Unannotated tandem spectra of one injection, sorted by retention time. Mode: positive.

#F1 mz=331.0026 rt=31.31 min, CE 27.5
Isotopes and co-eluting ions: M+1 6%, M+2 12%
66.0221 5
80.9486 11
98.9848 100
100.9890 2
116.9952 2
141.0315 2
159.0210 2
159.0421 26
164.9231 1
174.9927 7
176.9896 13
178.9023 7
215.0838 2
237.0473 2

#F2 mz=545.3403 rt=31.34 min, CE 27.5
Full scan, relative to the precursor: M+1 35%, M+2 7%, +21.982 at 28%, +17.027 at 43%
90.9773 19
97.0069 9
158.9646 17
178.9026 7
226.9522 12
232.9106 20
300.8984 7
307.1100 33
363.1726 100
367.1674 8
419.2353 17
423.2305 29
433.2151 8
479.2933 7

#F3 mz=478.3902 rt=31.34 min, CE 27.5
62.9826 5
80.9486 40
88.0765 7
88.1128 100
90.9774 31
97.0062 5
102.1283 6
158.9645 24
198.9574 5
206.8947 5
216.9234 48
223.0642 5
226.9520 18
355.0708 8

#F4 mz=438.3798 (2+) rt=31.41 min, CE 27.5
66.4172 14
80.9486 13
89.0604 69
90.9774 7
107.0709 5
107.9673 6
133.0863 92
149.1175 9
151.0969 11
158.9644 6
177.1124 21
195.1234 7
216.9232 14
239.1495 100

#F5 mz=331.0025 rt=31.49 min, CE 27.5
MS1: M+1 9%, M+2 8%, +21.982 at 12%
66.0226 4
80.9486 11
90.9773 2
98.9848 100
100.9891 2
116.9952 3
159.0421 28
174.9926 7
176.9896 12
178.9023 7
215.0833 2
222.8817 2
235.0501 1
237.0472 2

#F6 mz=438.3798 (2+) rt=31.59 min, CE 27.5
66.4168 14
80.9485 15
89.0604 68
90.9774 10
107.9674 6
133.0863 100
149.1178 10
151.0970 10
158.9645 7
177.1126 20
195.1230 8
216.9231 14
226.9520 5
239.1495 95

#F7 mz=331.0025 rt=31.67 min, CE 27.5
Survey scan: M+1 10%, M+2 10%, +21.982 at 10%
80.9486 13
90.9773 2
97.0072 2
98.9848 100
100.9890 2
116.9952 3
159.0210 1
159.0420 27
174.9926 6
176.9896 14
178.9022 8
215.0834 2
222.8820 2
237.0468 3

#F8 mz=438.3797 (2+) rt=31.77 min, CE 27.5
66.2373 12
80.9485 9
89.0604 58
90.9773 8
107.0708 5
107.9675 7
133.0863 85
149.1174 10
151.0969 8
158.9644 5
177.1126 17
195.1228 8
216.9234 12
239.1494 100

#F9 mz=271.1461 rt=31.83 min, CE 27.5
57.0708 32
95.0861 4
97.0081 5
109.1017 3
123.0421 3
135.0032 18
147.1172 5
149.1329 3
159.0209 100
176.9081 3
197.0783 5
215.0836 24
219.0784 25
254.1127 6

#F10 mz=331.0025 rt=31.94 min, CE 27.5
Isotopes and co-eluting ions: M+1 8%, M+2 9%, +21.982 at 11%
66.0775 3
80.9486 12
90.9772 1
97.0076 2
98.9848 100
100.9891 3
116.9952 2
159.0210 2
159.0421 26
174.9925 6
176.9896 12
178.9022 7
215.0837 1
237.0474 2

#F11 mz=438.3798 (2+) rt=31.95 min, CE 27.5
66.5301 8
80.9486 12
89.0604 70
90.9773 9
107.0708 7
107.9675 7
133.0863 93
149.1176 10
151.0968 8
158.9644 8
177.1123 16
195.1234 6
216.9232 12
239.1494 100

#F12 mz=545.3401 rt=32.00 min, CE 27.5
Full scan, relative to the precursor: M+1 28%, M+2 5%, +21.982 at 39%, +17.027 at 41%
90.9773 17
97.0078 8
158.9644 16
178.9024 7
226.9519 8
232.9105 16
300.8984 8
307.1097 37
363.1725 100
367.1675 8
419.2356 21
423.2306 32
433.2151 11
479.2931 7

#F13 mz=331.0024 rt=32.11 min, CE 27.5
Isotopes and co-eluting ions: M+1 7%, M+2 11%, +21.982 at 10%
66.0758 1
66.0777 4
80.9486 12
98.9848 100
100.9890 3
116.9952 2
159.0210 1
159.0421 26
174.9925 8
176.9896 14
178.9023 8
215.0838 2
235.0502 1
237.0472 3

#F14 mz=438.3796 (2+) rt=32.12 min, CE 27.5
66.2370 12
80.9486 12
89.0604 67
90.9774 8
97.0083 5
107.9673 7
133.0863 98
149.1177 9
151.0969 9
158.9644 8
177.1126 20
195.1228 8
216.9230 12
239.1494 100

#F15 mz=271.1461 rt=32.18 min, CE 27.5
57.0708 31
95.0862 5
97.0071 4
109.1019 5
113.0602 3
123.0421 3
135.0032 17
147.1171 4
159.0210 100
176.9079 4
197.0791 5
215.0835 23
219.0786 22
254.1123 5

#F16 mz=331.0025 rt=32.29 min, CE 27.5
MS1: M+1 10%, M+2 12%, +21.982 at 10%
66.0771 5
80.9486 9
97.0081 2
98.9848 100
100.9891 2
116.9953 3
159.0212 1
159.0421 26
174.9926 6
176.9896 13
178.9023 7
215.0834 2
235.0501 1
237.0473 3

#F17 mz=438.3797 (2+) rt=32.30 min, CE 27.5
66.5313 11
80.9486 15
89.0604 72
90.9773 11
107.0708 6
107.9673 6
133.0863 93
149.1176 8
151.0969 10
158.9645 6
177.1126 16
195.1232 7
216.9230 10
239.1494 100

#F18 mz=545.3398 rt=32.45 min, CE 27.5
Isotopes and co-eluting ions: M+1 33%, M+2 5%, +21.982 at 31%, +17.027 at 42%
90.9774 18
97.0073 12
158.9645 21
204.9544 7
226.9518 10
232.9105 25
300.8981 7
307.1101 33
363.1726 100
419.2352 17
423.2310 28
433.2145 12
479.2915 8
489.2787 8

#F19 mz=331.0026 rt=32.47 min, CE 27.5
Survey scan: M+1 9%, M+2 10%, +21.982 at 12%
66.0773 6
80.9486 12
97.0082 2
98.9848 100
100.9890 3
116.9953 3
159.0210 2
159.0421 28
174.9927 6
176.9896 12
178.9022 8
215.0838 2
216.0873 1
237.0471 2

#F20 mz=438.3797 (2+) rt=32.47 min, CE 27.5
66.2368 9
66.2389 6
80.9486 12
89.0604 67
90.9773 8
107.9672 8
133.0863 92
149.1176 10
151.0967 7
158.9642 8
177.1125 18
195.1231 6
216.9232 12
239.1493 100

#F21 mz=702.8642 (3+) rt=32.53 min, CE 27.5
158.9644 11
177.1124 2
226.9518 100
294.9391 6
362.9267 22
430.9147 6

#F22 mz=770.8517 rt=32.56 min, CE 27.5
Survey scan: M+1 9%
90.9772 11
97.0059 1
158.9644 16
226.9518 100
294.9388 4
362.9268 12
430.9155 3

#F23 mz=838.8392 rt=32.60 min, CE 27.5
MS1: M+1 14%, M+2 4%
90.9772 11
158.9644 14
226.9519 100
294.9396 7
362.9271 24
430.9149 9

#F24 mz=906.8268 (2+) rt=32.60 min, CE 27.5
158.9644 11
226.9519 100
294.9395 10
362.9269 55
430.9148 39
498.9023 7
566.8897 5
634.8774 2
702.8638 2

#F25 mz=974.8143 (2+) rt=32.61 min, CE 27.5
158.9644 13
226.9519 100
294.9395 11
362.9269 69
430.9148 58
498.9024 11
566.8900 7
634.8773 5
702.8647 4
770.8520 3
838.8373 1

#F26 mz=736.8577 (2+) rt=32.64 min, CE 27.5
158.9644 29
226.9519 100
227.9551 2
294.9395 7
362.9269 34
363.9294 1
430.9148 32
431.9180 1
498.9025 7
566.8901 4
634.8780 2

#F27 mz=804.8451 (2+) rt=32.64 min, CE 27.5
158.9644 32
226.9519 100
227.9553 2
294.9394 7
362.9268 41
363.9304 2
430.9147 44
431.9174 2
498.9023 11
566.8897 10
634.8774 4
702.8638 2

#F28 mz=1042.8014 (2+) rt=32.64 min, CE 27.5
158.9644 12
226.9518 100
294.9394 13
362.9269 83
430.9147 87
498.9023 20
566.8899 15
634.8773 8
702.8647 7
770.8514 5
838.8401 3
906.8283 1

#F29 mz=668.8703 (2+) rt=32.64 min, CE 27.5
97.0065 3
158.9644 33
226.9518 100
227.9553 2
294.9394 6
362.9269 26
430.9146 19
498.9025 2
566.8890 1

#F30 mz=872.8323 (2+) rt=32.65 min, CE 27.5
158.9644 29
226.9519 100
227.9550 2
294.9395 8
362.9269 45
363.9305 2
430.9148 52
431.9177 3
498.9023 19
499.9058 1
566.8897 16
634.8774 8
702.8646 6
770.8519 3

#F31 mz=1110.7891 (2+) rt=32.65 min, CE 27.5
158.9644 12
226.9518 88
294.9394 13
362.9269 83
430.9147 100
498.9024 28
566.8898 21
634.8773 11
702.8644 11
770.8524 7
838.8399 4
906.8273 3
974.8174 1

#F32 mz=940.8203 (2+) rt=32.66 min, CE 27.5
158.9644 33
226.9518 100
227.9551 1
294.9395 7
362.9268 45
363.9289 1
430.9146 57
431.9180 2
498.9023 22
566.8897 21
634.8772 15
702.8649 12
770.8530 7
838.8381 3

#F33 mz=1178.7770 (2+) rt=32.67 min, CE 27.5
226.9519 73
294.9397 10
362.9269 72
430.9148 100
498.9024 31
566.8900 26
634.8773 16
702.8649 13
770.8521 10
838.8392 7
906.8272 5
974.8159 3
1042.8052 2
1110.7880 1

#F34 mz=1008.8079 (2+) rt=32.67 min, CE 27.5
158.9644 32
226.9519 100
227.9552 2
294.9393 7
362.9270 42
430.9148 61
431.9183 2
498.9026 25
566.8898 27
634.8771 20
702.8651 20
770.8521 12
838.8386 7
906.8294 2

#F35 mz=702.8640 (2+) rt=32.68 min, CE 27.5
158.9643 12
226.9518 100
294.9393 5
362.9268 18
430.9146 5

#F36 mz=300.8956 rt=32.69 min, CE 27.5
65.8895 3
164.9209 100
232.9084 12

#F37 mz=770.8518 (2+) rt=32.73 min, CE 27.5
158.9644 12
226.9519 100
294.9395 7
362.9270 26
430.9149 12
498.9027 2

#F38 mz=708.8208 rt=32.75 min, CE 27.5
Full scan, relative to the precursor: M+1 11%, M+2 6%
66.0104 17
66.0124 14
90.9773 7
97.0086 5
164.9206 5
226.9516 4
232.8973 6
232.9084 34
242.9254 4
300.8959 100
368.8837 36
436.8698 10
551.3290 6
607.3948 4

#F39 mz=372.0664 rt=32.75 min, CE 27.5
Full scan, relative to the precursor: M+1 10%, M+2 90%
52.0353 25
76.9022 25
80.9029 26
97.0075 100
98.9847 89
103.0395 57
110.8527 27
123.1149 31
174.9928 61
198.9217 30
269.8500 28
299.3115 28
325.7911 30
327.0788 43

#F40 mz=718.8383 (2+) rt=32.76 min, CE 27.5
106.9510 8
122.7784 2
158.9645 5
174.9386 9
226.9519 34
242.9259 100
310.9140 5
362.9268 6
378.9009 13
430.9153 2
506.0962 2
600.3966 2
761.9722 2
953.7672 2

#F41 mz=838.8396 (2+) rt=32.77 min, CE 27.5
158.9643 11
226.9519 100
294.9395 11
362.9269 52
430.9147 28
498.9024 4
566.8887 3
634.8789 2

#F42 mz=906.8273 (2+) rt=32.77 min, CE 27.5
158.9643 11
226.9518 100
294.9395 11
362.9268 51
430.9147 37
498.9026 7
566.8895 4
634.8776 2
702.8655 2

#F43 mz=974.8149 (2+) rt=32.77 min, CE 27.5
158.9644 12
226.9518 100
294.9395 14
362.9269 70
430.9148 63
498.9022 13
566.8898 8
634.8769 6
702.8649 5
770.8498 2

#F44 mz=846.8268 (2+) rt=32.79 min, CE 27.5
158.9643 27
174.9382 12
226.9519 100
228.8261 7
242.9260 47
294.9398 9
362.9265 55
378.9014 11
430.9149 45
438.8688 8
446.8895 17
498.9025 15
506.8580 7
566.8914 14

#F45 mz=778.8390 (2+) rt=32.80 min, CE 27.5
158.9643 39
174.9383 22
226.9518 100
228.8229 13
242.9261 49
300.8961 10
362.9272 42
378.9014 15
430.9145 48
438.8717 10
446.8884 9
498.9037 10
566.8912 10
1285.2443 7

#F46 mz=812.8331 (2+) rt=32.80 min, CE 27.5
158.9645 35
174.9385 13
222.8218 6
226.9519 100
242.9261 47
294.9391 9
362.9267 53
378.9015 15
430.9146 57
446.8895 16
498.9038 16
566.8903 12
634.8799 6
827.4238 6

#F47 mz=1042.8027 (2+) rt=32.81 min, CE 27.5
158.9644 14
226.9519 100
294.9394 14
362.8936 2
362.9270 91
430.8846 1
430.9150 84
430.9452 2
498.9026 21
566.8890 12
634.8754 7
702.8647 6
770.8544 3
838.8409 3

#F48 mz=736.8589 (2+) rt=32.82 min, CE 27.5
158.9644 26
179.4393 2
226.9519 100
228.8040 4
294.9393 6
298.1380 2
362.9267 28
430.9145 28
498.9018 6
629.0270 2
714.2789 3
829.4368 2
1146.9274 2
1360.7455 3

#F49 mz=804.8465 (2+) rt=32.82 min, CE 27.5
158.9644 31
226.9519 100
228.7497 4
294.9400 8
362.9271 36
430.9149 40
498.9025 11
559.9160 2
566.8891 10
634.8784 2
659.3616 2
702.8624 3
874.2118 2
1067.6428 2

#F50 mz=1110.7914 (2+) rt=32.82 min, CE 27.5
158.9644 12
226.9519 84
228.7538 3
294.9395 11
362.8942 2
362.9271 88
430.9150 100
498.9025 27
566.8894 16
634.8763 8
702.8654 6
770.8526 4
838.8416 2
1864.3218 2

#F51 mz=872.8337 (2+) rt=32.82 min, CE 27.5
158.9644 46
226.9519 100
294.9399 9
362.9273 45
430.9148 55
498.9020 16
499.9081 3
566.8902 17
634.8779 10
702.8661 8
768.2182 3
1002.4559 3
1437.3221 4
1692.1450 3

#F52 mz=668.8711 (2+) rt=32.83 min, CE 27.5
97.0051 15
97.0086 31
152.6554 7
158.9645 40
163.5205 5
168.8223 5
226.9518 100
228.7867 8
294.9394 9
362.9269 30
430.9148 25

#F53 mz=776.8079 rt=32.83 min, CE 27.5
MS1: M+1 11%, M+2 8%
90.9774 16
97.0048 7
97.0083 17
158.9645 11
226.9521 18
232.8972 9
232.9084 36
242.9255 7
266.9954 5
300.8960 100
368.8835 56
436.8714 26
533.8945 6
754.9063 5

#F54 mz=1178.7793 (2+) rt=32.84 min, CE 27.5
226.9518 73
294.9392 11
362.9269 77
362.9494 4
430.8846 3
430.9148 100
430.9454 3
498.9028 28
566.8898 28
566.9304 3
634.8782 10
702.8651 7
770.8529 4
1255.1005 2

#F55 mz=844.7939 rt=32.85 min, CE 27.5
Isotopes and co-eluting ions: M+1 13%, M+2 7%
90.9773 25
97.0068 13
158.9642 13
204.7855 5
226.9521 24
232.8979 5
232.9084 22
300.8958 100
368.8835 77
436.8717 58
504.8582 14
572.8427 7
756.8243 5
798.5129 5

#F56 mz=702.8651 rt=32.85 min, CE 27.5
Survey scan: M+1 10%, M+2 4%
90.9772 12
97.0069 2
158.9644 21
226.9519 100
294.9391 3
362.9270 6
430.9146 1

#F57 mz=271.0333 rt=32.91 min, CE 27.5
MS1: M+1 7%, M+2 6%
57.0707 15
95.0863 13
97.0076 100
116.0207 12
121.8546 12
135.0032 98
159.0210 34
180.8370 14
238.2519 14

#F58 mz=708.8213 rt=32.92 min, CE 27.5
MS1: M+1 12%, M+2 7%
90.9774 7
97.0061 7
97.0091 7
116.0890 3
158.9643 4
160.1609 4
232.8976 7
232.9083 43
300.8960 100
319.9717 5
368.8835 37
412.0164 4
436.8693 7
464.7181 4

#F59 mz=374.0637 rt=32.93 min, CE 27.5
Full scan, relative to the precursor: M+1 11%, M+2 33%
66.0073 17
66.0092 100
94.0614 11
97.0080 36
98.9847 18
103.8725 9
151.9616 10
174.1664 9
174.9926 12
282.9651 9
308.8999 12

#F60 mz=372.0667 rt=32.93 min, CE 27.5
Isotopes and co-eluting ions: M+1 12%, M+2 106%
90.9773 100
97.0084 87
98.9848 54
164.9206 30
174.9921 31
179.1091 27

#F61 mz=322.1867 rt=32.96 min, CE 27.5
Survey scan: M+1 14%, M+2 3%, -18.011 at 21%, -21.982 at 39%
61.9045 14
65.9989 72
66.0009 100
80.8729 16
93.8594 12
93.8627 18
97.0072 55
129.9444 14
138.9200 14
160.0283 14
180.8950 29
187.0962 20
221.0285 14

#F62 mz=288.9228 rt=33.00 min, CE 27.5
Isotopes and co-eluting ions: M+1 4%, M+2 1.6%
90.9773 100
97.0054 4
97.0088 6
105.9573 2
108.0296 2
110.9416 2
205.9447 2
217.7867 2
220.9348 17
241.0627 2

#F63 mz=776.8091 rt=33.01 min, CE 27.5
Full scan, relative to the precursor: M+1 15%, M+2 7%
90.9775 11
97.0081 30
158.9644 10
232.9083 19
265.0525 7
287.2617 9
300.8958 100
368.8834 71
436.8122 11
436.8719 30
463.9792 7
504.7979 8
642.3735 8
740.1237 7

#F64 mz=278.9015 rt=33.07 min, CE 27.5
57.0707 8
66.8824 3
71.0034 2
80.9486 15
87.0447 5
90.9774 3
97.0087 4
149.0237 67
158.9127 5
164.9209 100
191.0710 6
206.1557 3
209.0814 9

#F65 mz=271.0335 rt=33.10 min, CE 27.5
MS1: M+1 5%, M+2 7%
58.9661 28
80.9101 21
85.0687 20
86.0070 26
97.0052 23
97.0080 80
124.8423 21
135.0031 100
159.0205 38
159.1275 25
170.9005 25
210.8325 23
228.9242 37
253.0449 24

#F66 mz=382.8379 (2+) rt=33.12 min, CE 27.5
54.5120 4
62.3124 4
66.4207 28
67.4992 4
96.6278 4
97.0076 11
142.9387 6
164.9209 100
181.6060 4
235.4825 4
250.3012 4
262.8885 7
284.8702 25
737.8975 5

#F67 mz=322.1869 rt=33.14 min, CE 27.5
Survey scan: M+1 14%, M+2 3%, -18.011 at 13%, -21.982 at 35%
51.0779 28
73.0148 36
77.9045 26
97.0077 100
180.8950 100
187.0973 41

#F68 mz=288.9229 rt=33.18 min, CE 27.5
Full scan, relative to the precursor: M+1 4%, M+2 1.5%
61.0807 1
90.9774 100
97.0056 2
97.0086 3
104.8857 1
116.0243 1
125.9271 1
142.0105 1
184.1734 1
220.9350 19

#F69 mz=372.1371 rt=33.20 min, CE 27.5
90.9773 100
97.0079 98
98.9848 100
103.0399 45
108.9097 34
159.0423 32
174.9923 42
177.1109 34
224.0662 31
231.7688 35
241.9639 34
331.9821 30
351.9066 33

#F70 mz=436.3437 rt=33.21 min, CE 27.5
90.9773 6
97.0063 7
149.0237 4
164.9209 70
220.9351 9
232.9084 100
267.7234 3
300.8953 14
318.8460 8
339.3691 3
360.8930 6
368.8232 35
412.9542 3
431.8173 3

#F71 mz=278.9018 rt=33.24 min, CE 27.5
57.0708 11
66.0948 19
66.0969 7
80.9486 25
90.9775 6
97.0058 5
97.0090 4
149.0237 63
158.9128 5
164.9210 100
167.0345 3
180.8947 3
191.0706 8
209.0811 14

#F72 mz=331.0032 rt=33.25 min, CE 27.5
80.9485 17
97.0070 31
98.9848 100
158.9418 5
159.0424 20
164.8492 6
164.9212 6
176.9900 9
221.1392 6
237.0479 6
263.9622 6
280.9934 6
302.8680 25
311.7461 6

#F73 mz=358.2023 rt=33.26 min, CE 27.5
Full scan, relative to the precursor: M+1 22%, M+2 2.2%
50.0477 26
91.0549 48
94.8567 27
97.0078 87
98.9345 28
106.9925 26
149.0234 36
164.9208 100
222.8800 67

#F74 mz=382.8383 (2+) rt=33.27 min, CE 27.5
57.0189 3
65.9103 33
91.1562 2
97.0061 8
105.7965 3
112.3336 3
142.9388 5
162.1222 2
164.9209 100
284.8704 26
302.8681 3
438.8288 2
554.6964 3
558.1759 3

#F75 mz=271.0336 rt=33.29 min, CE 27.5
66.0932 16
66.0950 100
97.0063 29
117.8431 10
135.0030 22
142.0735 11
159.0210 13
164.9210 14
228.9247 18
254.2480 13

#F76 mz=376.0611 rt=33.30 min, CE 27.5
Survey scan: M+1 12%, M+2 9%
97.0072 88
164.9210 100
220.8820 28

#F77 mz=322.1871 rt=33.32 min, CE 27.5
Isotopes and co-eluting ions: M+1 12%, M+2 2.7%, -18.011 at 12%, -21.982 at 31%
73.0128 34
97.0061 79
97.0089 48
180.8951 100
187.0971 88

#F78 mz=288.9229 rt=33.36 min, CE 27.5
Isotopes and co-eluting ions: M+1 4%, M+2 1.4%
90.9773 100
97.0087 2
154.0865 1
220.9350 15

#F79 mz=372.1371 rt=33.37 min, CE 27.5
58.9331 22
62.9509 19
77.9414 21
90.9773 78
97.0075 100
98.9847 55
99.0396 21
164.9211 33
174.9925 67
251.0014 46
275.7271 23
327.0784 28

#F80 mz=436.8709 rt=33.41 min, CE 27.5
97.0058 10
97.0087 9
149.0236 8
164.9209 80
220.9347 7
232.9083 100
300.8353 16
300.8964 17
302.7026 5
318.8457 21
356.7999 11
360.8928 18
368.8226 75
378.8997 5

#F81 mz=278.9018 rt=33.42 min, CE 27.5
57.0708 14
76.8860 3
80.9486 47
87.0449 4
90.9773 3
97.0065 8
149.0237 66
158.9127 4
164.9209 100
167.0339 4
180.8948 7
191.0706 7
209.0813 12
219.0573 7

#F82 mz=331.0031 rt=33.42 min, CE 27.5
57.9477 6
80.9485 24
97.0055 13
97.0085 13
98.9848 100
110.8564 7
154.0485 6
159.0418 32
174.9923 9
176.9893 16
186.0529 7
198.2537 7
239.2414 7
302.8680 18

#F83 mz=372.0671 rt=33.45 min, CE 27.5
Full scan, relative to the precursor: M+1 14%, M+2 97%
65.9094 100
65.9113 26
80.0531 11
97.0060 33
97.0094 17
98.9848 13
107.0835 10
125.8650 13
159.0430 10
164.9208 12
174.9926 20
203.0491 10
327.0779 20
333.9633 12

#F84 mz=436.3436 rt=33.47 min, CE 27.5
90.9772 8
97.0060 10
97.0087 12
149.0234 9
164.9210 62
207.0936 6
232.9084 100
300.8347 16
300.8961 18
318.8457 31
356.8014 8
360.8925 17
368.8229 83
402.9660 6

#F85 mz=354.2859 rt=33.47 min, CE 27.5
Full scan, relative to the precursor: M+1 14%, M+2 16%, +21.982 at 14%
59.0500 13
60.9931 9
67.0170 9
80.9486 12
87.0449 9
90.9773 10
97.0056 17
97.0085 19
103.0759 100
127.9585 10
133.9072 9
137.9226 9
164.9207 32
346.0451 11

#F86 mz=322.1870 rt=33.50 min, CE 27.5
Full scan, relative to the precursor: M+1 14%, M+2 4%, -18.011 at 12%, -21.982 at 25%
54.9556 10
58.0354 11
59.9582 10
66.0175 100
66.0195 51
97.0070 47
114.8823 13
116.8981 12
172.8970 12
180.8946 15
187.0970 43
228.0404 12
242.1882 12
300.3700 12

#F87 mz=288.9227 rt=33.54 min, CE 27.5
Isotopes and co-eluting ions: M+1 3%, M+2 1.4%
90.9773 100
97.0080 4
220.9349 15
280.9938 1

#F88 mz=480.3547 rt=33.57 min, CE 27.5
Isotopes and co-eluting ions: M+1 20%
61.0233 32
90.0509 33
97.0068 100
124.0257 37
164.9211 50
217.9881 34
221.0114 31
291.9321 32
296.1802 37
302.8688 38
313.9059 32
354.8418 53
380.3822 44
424.3202 38

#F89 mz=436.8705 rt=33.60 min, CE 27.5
75.1025 6
97.0065 17
164.9209 89
220.9345 12
221.2353 7
232.9084 100
300.8348 15
300.8954 13
318.8457 32
356.8006 11
360.8926 17
368.8232 89
377.0930 7
413.4638 8

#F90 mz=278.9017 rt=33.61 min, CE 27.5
57.0708 22
80.9486 65
87.0447 6
90.9773 13
95.0499 4
97.0078 18
149.0237 100
158.9129 6
164.9209 95
167.0343 8
185.9421 4
191.0705 15
209.0812 16
276.8683 3

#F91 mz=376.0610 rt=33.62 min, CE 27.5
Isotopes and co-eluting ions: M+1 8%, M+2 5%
97.0058 46
97.0085 100
141.0908 45
162.0626 42
164.9210 79
244.1182 49
346.9840 48

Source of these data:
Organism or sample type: Homo sapiens
Instrument: Thermo Q Exactive Orbitrap
Study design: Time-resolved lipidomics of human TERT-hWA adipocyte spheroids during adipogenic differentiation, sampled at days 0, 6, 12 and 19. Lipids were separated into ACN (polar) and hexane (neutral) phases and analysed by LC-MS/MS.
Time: day 0
Material: Adipocyte spheroids
Treatment: adipogenic differentiation cocktail
Method: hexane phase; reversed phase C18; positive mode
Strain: TERT-hWA
Extract: hexane phase
Dataset: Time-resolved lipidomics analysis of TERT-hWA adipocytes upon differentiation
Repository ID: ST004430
